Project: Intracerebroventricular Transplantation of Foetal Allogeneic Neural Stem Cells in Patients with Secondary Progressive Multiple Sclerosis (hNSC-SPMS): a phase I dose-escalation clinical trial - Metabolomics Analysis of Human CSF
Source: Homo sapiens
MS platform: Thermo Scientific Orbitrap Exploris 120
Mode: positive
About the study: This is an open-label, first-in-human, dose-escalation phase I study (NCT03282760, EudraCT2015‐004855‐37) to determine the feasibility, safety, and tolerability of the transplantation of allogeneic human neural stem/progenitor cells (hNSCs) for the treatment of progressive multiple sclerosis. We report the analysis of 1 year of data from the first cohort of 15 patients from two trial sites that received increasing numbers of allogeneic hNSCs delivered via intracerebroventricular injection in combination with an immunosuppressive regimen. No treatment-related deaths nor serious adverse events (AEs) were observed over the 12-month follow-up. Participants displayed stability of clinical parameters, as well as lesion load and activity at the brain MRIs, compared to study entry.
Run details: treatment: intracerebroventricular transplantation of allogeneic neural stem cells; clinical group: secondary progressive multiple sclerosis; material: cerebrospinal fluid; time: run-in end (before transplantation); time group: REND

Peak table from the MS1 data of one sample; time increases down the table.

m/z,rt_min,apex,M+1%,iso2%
128.9044,0.60,4.9e4,-,-
240.9527,0.60,4.9e4,-,-
170.0411,0.60,6.4e5,19,19
261.0055,0.60,6.0e5,22,28
71.5307,0.60,4.9e5,-,-
119.0857,0.60,3.5e5,-,-
97.5517,0.60,3.3e5,-,-
82.0395,0.60,3.2e5,-,-
75.0323,0.60,2.9e5,-,-
147.0251,0.60,2.7e5,-,-
98.0346,0.60,2.5e5,-,-
109.5607,0.60,2.1e5,-,-
220.9812,0.60,2.0e5,-,-
219.9845,0.60,2.0e5,-,-
195.0615,0.60,1.7e5,-,-
385.8756,0.60,1.0e5,-,-
288.9559,0.60,1.0e5,-,-
104.0346,0.60,7.8e4,-,-
105.0034,0.60,7.0e4,-,-
272.9417,0.61,6.3e5,-,-
244.9468,0.61,5.6e5,-,-
121.0649,0.61,3.2e5,-,-
102.0221,0.61,2.5e5,-,-
317.0724,0.61,2.5e5,-,-
242.6232,0.61,2.3e5,-,-
244.0036,0.61,2.2e5,-,-
84.0345,0.61,2.1e5,-,-
284.0801,0.61,1.9e5,49,-
92.5414,0.61,1.8e5,-,-
80.5320,0.61,1.7e5,-,-
245.9947,0.61,1.6e5,-,-
108.0733,0.61,1.5e5,-,-
165.0509,0.61,1.4e5,-,-
174.0247,0.61,1.2e5,-,-
273.9496,0.61,1.0e5,-,-
149.5974,0.61,9.7e4,-,-
140.0558,0.61,9.3e4,-,-
327.2532,0.61,8.8e4,-,-
232.1726,0.61,7.9e4,-,-
257.2477,0.61,7.2e4,-,-
139.5273,0.61,5.9e5,-,-
130.0863,0.61,3.1e5,-,-
84.0446,0.61,3.0e5,-,-
286.9584,0.61,3.0e5,-,-
111.0122,0.61,2.5e5,-,-
101.0254,0.61,2.4e5,-,-
325.0886,0.61,2.3e5,-,-
129.0181,0.61,2.0e5,-,-
102.0552,0.61,1.9e5,-,-
103.0506,0.61,1.8e5,-,-
116.0707,0.61,1.7e5,-,-
144.0656,0.61,1.6e5,-,-
128.5198,0.61,1.4e5,-,-
269.0106,0.61,1.2e5,-,-
140.0276,0.61,1.2e5,-,-
214.0047,0.61,6.4e4,-,-
270.9461,0.61,5.5e4,-,-
133.0972,0.62,2.8e5,-,-
287.9593,0.62,1.1e5,-,-
304.9692,0.62,7.7e4,-,-
140.0682,0.62,7.0e5,-,-
404.9229,0.62,3.8e5,-,-
472.9103,0.62,3.7e5,42,-
406.9200,0.62,1.7e5,-,-
252.9474,0.62,1.1e5,-,-
215.0877,0.62,9.8e4,-,-
291.9765,0.62,5.6e5,-,-
250.9499,0.62,3.6e5,-,-
540.8982,0.62,3.0e5,-,-
608.8859,0.62,2.4e5,-,-
358.9300,0.62,1.7e5,-,-
864.8369,0.62,1.4e5,-,-
494.9048,0.62,1.2e5,-,-
874.8349,0.62,9.5e4,-,-
266.9274,0.62,8.3e4,-,-
246.9446,0.62,8.0e4,-,-
253.9096,0.62,8.0e4,-,-
658.8743,0.63,8.4e5,33,18
522.8999,0.63,7.8e5,39,26
590.8872,0.63,7.3e5,30,26
205.9577,0.63,4.7e5,-,-
177.9961,0.63,3.0e5,-,-
795.8515,0.63,2.4e5,63,-
298.1874,0.63,2.2e5,-,-
646.8755,0.63,1.8e5,-,-
728.8601,0.63,1.7e5,-,-
334.9150,0.63,1.7e5,-,-
681.3704,0.63,1.6e5,-,-
790.8382,0.63,1.4e5,49,-
470.8899,0.63,1.3e5,-,-
562.8921,0.63,9.7e4,-,-
782.8504,0.63,6.6e5,48,-
589.8853,0.63,3.2e5,-,-
817.3454,0.63,3.1e5,35,-
918.8251,0.63,2.9e5,62,-
624.3802,0.63,2.8e5,69,-
885.3325,0.63,2.1e5,46,-
152.9471,0.63,1.8e5,-,-
772.3545,0.63,1.5e5,-,-
402.9025,0.63,1.4e5,-,-
